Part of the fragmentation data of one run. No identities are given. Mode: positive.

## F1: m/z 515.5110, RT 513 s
137.101 55
191.149 65
199.162 56
226.132 48
226.944 53
279.235 55
349.242 55
357.252 100
377.315 51
383.306 49
403.183 51
413.334 53
471.794 49
479.157 53
513.308 79
513.337 68
513.373 77
513.479 55

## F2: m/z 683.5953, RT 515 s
174.108 11
235.131 70
236.132 17
268.179 11
347.253 57
348.257 34
355.228 15
359.254 28
360.254 18
365.266 100
366.266 36
367.278 12
368.876 14
369.240 26
371.255 20
402.373 12
680.442 16
681.383 13

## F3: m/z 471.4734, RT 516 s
127.042 37
148.122 31
149.046 35
181.090 38
200.953 33
339.283 46
339.315 35
386.286 31
400.293 38
409.317 37
423.241 100
426.266 32
427.273 35
468.276 36
468.540 49
469.292 34
469.325 77
469.728 33

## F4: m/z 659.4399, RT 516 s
332.298 4
339.286 100
340.290 45
341.293 11
345.230 4
345.265 4
346.257 5
347.256 83
348.252 12
373.265 5
659.450 5

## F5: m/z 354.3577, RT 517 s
178.123 17
224.151 22
249.885 19
276.285 20
277.219 17
279.230 45
296.725 21
299.222 25
304.667 17
311.126 18
325.201 18
336.278 100
336.796 18
337.289 20
352.219 17
352.264 18
352.308 18
352.338 32

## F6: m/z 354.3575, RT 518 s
105.068 27
151.147 34
179.176 28
227.130 27
251.182 39
316.243 30
325.269 36
331.261 32
331.304 38
333.293 30
334.186 30
335.325 29
336.274 100
336.328 32
336.780 28
337.204 29
352.288 78
352.323 75

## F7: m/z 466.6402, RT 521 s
105.070 55
155.000 47
182.201 54
218.097 44
242.282 71
254.222 48
287.037 44
290.218 50
311.194 44
321.255 45
323.114 46
423.236 58
424.436 47
426.303 51
429.365 46
463.268 47
463.787 46
464.308 100

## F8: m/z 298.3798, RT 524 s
102.096 23
107.966 24
109.100 22
110.973 22
155.080 28
158.161 25
161.059 23
185.182 24
228.232 93
229.235 23
240.243 26
251.146 23
252.093 27
257.248 100
258.252 41
275.269 23
279.238 25
285.917 28

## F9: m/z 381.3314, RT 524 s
105.067 68
133.102 70
153.090 61
157.961 82
167.035 77
169.197 80
176.947 65
209.027 100
214.138 85
271.256 70
272.322 61
285.114 65
311.131 73
313.205 61
345.278 67
350.380 62
367.779 61
379.271 82

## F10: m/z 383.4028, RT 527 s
125.022 9
171.144 12
183.106 10
199.189 10
205.096 9
214.092 10
215.059 11
227.750 10
235.127 9
253.203 19
269.042 10
305.142 11
312.319 9
319.270 12
365.323 10
367.294 11
380.805 10
381.243 100

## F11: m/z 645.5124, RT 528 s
127.151 37
156.810 38
191.145 38
297.176 39
311.149 39
311.683 38
329.241 53
333.241 89
337.308 60
383.216 38
445.849 41
491.962 36
528.793 38
609.083 38
641.418 52
642.331 42
643.418 100
643.861 59

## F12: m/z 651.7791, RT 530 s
337.271 11
337.308 100
338.311 26
339.312 4

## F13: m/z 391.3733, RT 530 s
219.134 19
257.182 26
260.159 20
262.190 100
263.161 25
263.192 18
289.179 30
294.176 25
302.184 21
331.179 21
331.255 17
334.206 20
351.288 18
366.449 20
377.324 31
389.197 26
389.213 34
389.272 40

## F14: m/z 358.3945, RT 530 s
95.082 17
105.070 100
122.096 40
144.076 20
169.192 19
181.156 20
185.139 21
215.045 16
227.237 23
275.223 17
286.278 16
287.069 16
301.213 16
311.216 17
321.324 27
331.208 18
341.307 16
356.283 28

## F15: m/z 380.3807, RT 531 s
88.041 12
157.101 13
241.797 12
250.973 13
278.116 14
285.273 18
295.186 36
295.826 14
301.211 13
313.204 13
331.216 14
335.262 15
337.268 19
337.306 100
338.316 55
349.394 14
378.181 15
378.298 16

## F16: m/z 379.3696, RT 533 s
106.075 26
109.101 25
121.061 24
131.081 25
134.110 26
135.117 40
137.130 24
157.102 25
158.104 26
201.169 32
211.149 28
222.102 32
227.180 44
228.244 42
296.193 25
331.218 32
337.309 100
338.310 55

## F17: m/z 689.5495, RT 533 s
215.110 23
221.190 23
337.322 29
347.082 26
356.264 22
361.106 36
363.189 22
372.252 34
373.258 21
375.288 22
379.283 100
380.294 25
404.207 24
450.319 22
569.438 39
672.443 28
687.392 29
687.439 37

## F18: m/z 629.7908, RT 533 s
139.147 12
153.165 6
171.174 10
197.224 5
213.216 7
253.289 7
291.194 6
295.196 7
297.316 100
298.319 13
299.321 5
301.212 7
351.292 7
551.431 5
575.616 7
627.336 6
627.427 8
627.500 6

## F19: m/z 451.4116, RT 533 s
127.028 31
141.054 32
163.109 33
235.100 34
266.282 55
284.302 30
293.136 32
301.207 31
305.765 30
308.299 29
312.879 31
313.281 41
328.138 32
332.271 32
383.307 29
384.176 29
390.296 100
391.296 90

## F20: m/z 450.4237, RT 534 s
133.102 15
135.081 16
153.073 18
179.085 15
266.286 22
291.184 15
295.183 15
308.302 26
313.279 17
325.204 15
332.797 16
380.286 18
390.299 100
391.291 47
431.319 20
445.246 21
445.960 17
447.313 19

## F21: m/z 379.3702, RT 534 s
109.111 57
110.099 57
123.114 58
147.114 68
156.138 74
163.147 64
211.147 65
277.168 58
291.201 73
295.193 100
296.246 88
301.204 92
331.216 60
337.310 85
361.220 65
365.418 58
377.266 91
377.756 73

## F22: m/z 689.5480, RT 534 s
177.114 30
186.102 32
259.088 35
286.288 28
289.083 29
303.237 32
304.760 29
330.199 29
333.258 33
337.185 27
347.204 31
379.281 100
439.304 33
462.301 31
491.408 31
520.210 37
686.365 38
687.406 37

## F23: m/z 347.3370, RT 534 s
97.069 37
123.076 34
125.055 34
149.067 35
166.093 37
200.166 41
215.098 34
259.204 39
263.091 40
266.260 38
269.187 40
270.219 37
286.228 34
290.068 37
301.220 34
305.250 40
329.264 37
345.237 100

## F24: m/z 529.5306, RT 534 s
106.072 39
131.003 41
156.074 39
173.083 44
203.998 37
242.126 37
273.184 46
277.241 42
281.241 48
289.201 48
316.221 36
359.226 37
371.253 46
400.300 37
449.289 40
486.327 38
514.327 37
527.370 100

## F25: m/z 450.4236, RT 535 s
105.073 13
113.098 16
176.152 18
226.954 13
243.937 13
252.213 14
266.281 15
274.139 13
377.242 13
381.015 13
390.298 100
391.293 16
392.326 12
405.299 13
413.913 12
431.374 13
433.327 23
447.316 14

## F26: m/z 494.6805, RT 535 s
97.068 64
111.082 67
161.054 100
185.890 63
192.977 64
202.110 62
210.116 67
232.135 62
242.253 64
295.088 73
323.161 69
326.087 61
333.234 69
405.227 59
415.229 62
455.319 62
463.777 86
491.293 91

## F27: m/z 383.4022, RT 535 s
123.112 26
131.008 27
161.143 27
170.133 32
199.064 30
208.074 38
256.268 38
264.160 27
271.247 26
324.339 37
337.203 31
341.271 31
345.223 32
350.284 31
366.323 32
380.293 36
381.245 100
381.336 46

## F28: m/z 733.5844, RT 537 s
145.100 55
153.145 55
165.960 56
167.069 55
242.191 72
276.119 55
295.074 71
297.089 60
321.101 56
326.040 56
365.186 55
402.089 72
421.307 100
443.136 60
470.124 66
470.314 56
613.462 74
637.120 55

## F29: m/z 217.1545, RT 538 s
97.991 26
100.071 26
110.103 34
147.087 24
155.123 28
170.130 28
176.130 31
179.135 47
184.128 23
185.134 100
194.106 32
194.143 58
203.090 27
203.142 54
203.777 23
212.149 29
215.126 54

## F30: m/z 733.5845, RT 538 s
149.060 56
168.068 57
227.244 74
272.166 100
285.261 67
286.238 87
327.241 57
351.219 62
367.238 59
389.264 88
390.283 74
413.237 56
425.266 81
495.134 73
544.708 54
574.872 54
690.428 56
719.540 62

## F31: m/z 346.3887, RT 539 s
105.068 100
119.094 87
149.021 69
150.133 81
177.090 68
253.257 68
285.165 74
298.935 68
301.231 75
305.244 71
321.208 68
323.247 68
326.054 78
326.148 90
327.201 88
328.196 74
329.267 98
343.332 87

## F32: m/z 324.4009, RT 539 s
105.065 30
124.120 30
125.133 31
137.119 27
149.130 27
151.117 38
163.142 29
167.141 30
169.192 29
227.117 29
263.278 30
265.250 100
266.270 35
267.215 29
279.230 27
283.267 43
284.265 32
289.255 27

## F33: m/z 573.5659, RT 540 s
139.107 68
146.106 59
183.138 67
210.099 62
217.069 76
240.164 62
291.846 63
309.289 62
359.225 61
391.172 65
540.429 62
545.204 65
553.444 62
562.917 62
570.450 68
571.309 62
571.351 69
571.400 100

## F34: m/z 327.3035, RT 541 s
111.121 25
122.098 35
139.109 27
141.128 27
149.140 29
200.207 25
206.195 35
233.236 28
248.246 46
252.232 25
257.256 27
265.251 36
266.259 36
279.236 27
280.235 25
284.293 62
324.292 25
325.325 100

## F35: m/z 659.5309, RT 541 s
125.095 11
168.132 15
265.095 21
297.134 12
311.129 10
321.214 12
327.230 20
336.173 17
481.398 18
482.386 15
539.427 100
540.436 27
541.430 14
618.428 12
619.431 12
657.305 18
657.383 15
657.467 16

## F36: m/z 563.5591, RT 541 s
123.120 14
124.120 12
135.116 11
153.127 13
171.127 13
199.168 12
213.185 12
247.243 21
248.244 16
265.251 100
266.256 14
283.265 55
284.291 19
526.417 11
529.416 12
547.503 42
548.517 11
561.410 33

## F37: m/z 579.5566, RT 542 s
112.086 29
165.086 31
165.130 34
179.074 28
191.176 33
254.255 30
279.192 47
297.299 30
303.188 38
381.302 29
408.268 30
561.405 33
562.415 40
562.486 40
577.202 39
577.330 32
577.405 100
577.484 45

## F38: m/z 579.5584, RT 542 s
149.140 28
251.156 29
279.196 63
281.214 26
293.210 28
298.326 28
335.219 52
365.232 43
379.242 31
420.296 31
458.368 26
465.325 26
467.340 29
501.306 35
562.485 100
563.495 34
576.486 39
577.406 96

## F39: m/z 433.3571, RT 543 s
107.082 91
109.105 91
137.082 95
185.887 88
211.089 89
233.160 86
257.160 93
279.202 91
287.235 84
311.265 89
359.338 82
365.273 98
401.319 82
413.303 81
415.254 81
430.366 79
431.312 100
431.785 100

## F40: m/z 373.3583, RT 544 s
97.107 82
149.929 65
173.133 58
219.041 59
235.732 76
239.153 62
269.304 70
270.304 73
276.109 62
311.276 64
327.226 65
330.138 83
336.214 85
340.280 71
357.230 68
371.215 100
371.257 65
371.801 89

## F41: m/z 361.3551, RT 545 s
123.112 61
158.967 71
159.119 67
183.139 52
215.148 80
217.081 55
226.957 84
232.156 81
235.127 81
305.115 54
309.769 68
321.205 57
339.218 77
340.346 68
341.231 75
352.127 65
359.130 52
359.237 100

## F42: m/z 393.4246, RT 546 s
93.065 22
109.103 27
112.076 31
132.101 29
145.895 25
199.044 35
207.151 24
211.153 27
251.207 23
269.275 22
315.312 32
316.288 24
327.225 79
339.044 24
372.312 26
376.342 23
377.326 22
391.248 100

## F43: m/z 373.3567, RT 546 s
147.114 45
189.165 34
209.011 35
209.195 41
211.130 37
283.183 59
309.195 39
310.287 47
327.224 46
329.167 37
331.166 34
343.339 44
347.182 40
348.150 40
349.101 35
371.172 100
371.253 95
371.767 39

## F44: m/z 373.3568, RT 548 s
97.099 50
123.114 48
138.976 48
188.056 45
191.141 55
218.108 52
232.044 53
238.908 48
268.261 45
273.119 48
295.270 44
298.125 52
320.688 55
335.307 48
354.202 47
365.784 49
371.257 100
371.320 72

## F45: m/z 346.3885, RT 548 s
105.069 81
132.087 69
149.128 78
203.144 76
235.173 100
237.109 83
260.808 87
273.714 72
281.253 85
286.309 74
303.213 96
306.255 81
312.992 81
327.209 67
331.217 78
340.218 70
343.378 70
346.393 83

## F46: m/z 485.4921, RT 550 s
121.098 94
135.084 69
143.089 72
151.076 75
157.122 85
173.086 71
227.745 77
231.184 83
256.179 85
318.220 83
337.734 89
342.221 74
356.204 86
359.207 85
399.242 74
447.428 75
482.381 85
483.520 100

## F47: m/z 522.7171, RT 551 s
135.079 68
174.030 74
177.157 71
213.139 78
235.140 68
235.205 68
251.129 71
269.148 100
270.282 70
346.263 71
395.150 67
428.360 72
455.178 94
455.278 83
466.366 67
467.359 75
468.280 74
490.298 75

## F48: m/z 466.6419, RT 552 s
123.114 72
165.125 65
177.109 53
213.100 51
219.165 76
227.241 62
235.126 58
242.288 100
278.289 52
383.752 53
393.341 53
406.319 61
446.192 55
448.361 57
462.401 52
463.291 64
464.311 74
464.443 64

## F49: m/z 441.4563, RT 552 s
97.066 57
107.086 52
135.123 59
149.134 59
185.130 51
215.186 51
239.095 52
261.184 60
266.056 65
281.241 69
299.676 58
329.228 60
350.244 52
371.269 59
373.281 62
438.350 78
439.323 54
439.362 100

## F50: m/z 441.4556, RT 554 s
123.117 69
141.855 56
185.081 56
186.092 54
223.106 60
235.205 54
240.106 75
251.135 55
271.154 58
318.246 60
368.297 55
373.285 59
375.831 75
376.298 56
384.139 60
401.290 69
410.280 65
439.332 100

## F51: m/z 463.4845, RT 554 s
119.084 27
167.070 33
181.072 31
229.165 32
242.286 44
242.982 27
289.060 29
306.215 29
319.315 32
375.329 28
399.356 56
417.377 33
427.355 74
445.368 100
446.376 47
460.306 59
461.161 34
461.224 39

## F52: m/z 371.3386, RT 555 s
101.071 49
139.148 60
145.104 52
202.060 56
261.131 48
277.147 48
279.261 48
295.273 100
310.312 52
313.244 54
319.216 55
321.278 56
327.264 69
357.804 63
360.217 51
368.319 59
369.352 91
371.341 50

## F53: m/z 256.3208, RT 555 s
107.085 77
116.955 98
119.086 60
123.121 100
187.060 72
189.090 63
195.171 62
204.128 83
213.134 92
215.155 85
224.154 65
225.148 92
231.028 77
235.740 85
239.152 70

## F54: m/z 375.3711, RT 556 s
155.090 57
171.065 49
177.163 40
189.013 62
230.161 39
237.926 44
303.227 73
304.301 43
307.244 42
308.892 43
313.758 43
337.952 54
359.304 40
359.330 40
373.109 39
373.152 50
373.271 100
373.694 45

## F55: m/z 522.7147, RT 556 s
117.064 22
185.095 21
189.175 24
231.095 23
235.203 24
236.223 24
251.202 100
268.315 22
269.211 26
271.331 21
276.260 23
293.210 24
309.211 24
489.372 24
490.803 21
508.432 21
519.362 24
520.366 38

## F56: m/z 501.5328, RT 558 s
105.068 73
153.860 30
158.961 30
199.070 32
211.131 31
221.155 38
226.951 88
294.936 42
298.318 33
334.307 35
362.925 55
366.177 54
388.849 34
397.353 100
399.248 35
437.228 47
499.336 32
499.422 34

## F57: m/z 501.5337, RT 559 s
105.078 68
109.033 57
111.099 48
159.971 51
165.085 60
219.110 51
226.951 100
227.983 52
233.010 49
331.146 56
347.146 48
363.365 52
366.916 52
378.238 49
396.953 56
433.732 51
482.347 49
484.230 55

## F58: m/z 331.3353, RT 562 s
149.022 90
158.095 67
161.132 60
162.136 76
181.113 60
217.033 62
229.115 84
239.112 81
239.241 84
245.156 79
249.156 67
288.322 60
301.022 71
301.181 79
302.177 81
303.898 74
309.246 100
329.197 72

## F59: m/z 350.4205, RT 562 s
95.085 51
109.101 50
111.116 49
137.139 43
142.123 72
146.071 46
170.157 92
179.150 50
210.185 43
245.243 51
268.272 51
280.270 50
289.085 54
303.229 45
309.239 50
309.276 100
325.403 56
334.315 45

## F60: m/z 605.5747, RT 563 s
124.123 20
225.072 22
320.262 23
329.209 19
365.229 32
410.285 23
449.319 32
457.805 19
518.379 33
526.240 20
541.381 31
559.398 100
560.403 86
587.429 46
602.401 30
602.540 23
603.377 41
603.421 51

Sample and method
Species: Cyanobacteria
Instrument: maXis
Preparation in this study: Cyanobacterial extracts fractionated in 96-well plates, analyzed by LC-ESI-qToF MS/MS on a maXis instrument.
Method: LC-ESI-qToF MS/MS, maXis
Data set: Cyanobacteria
Repository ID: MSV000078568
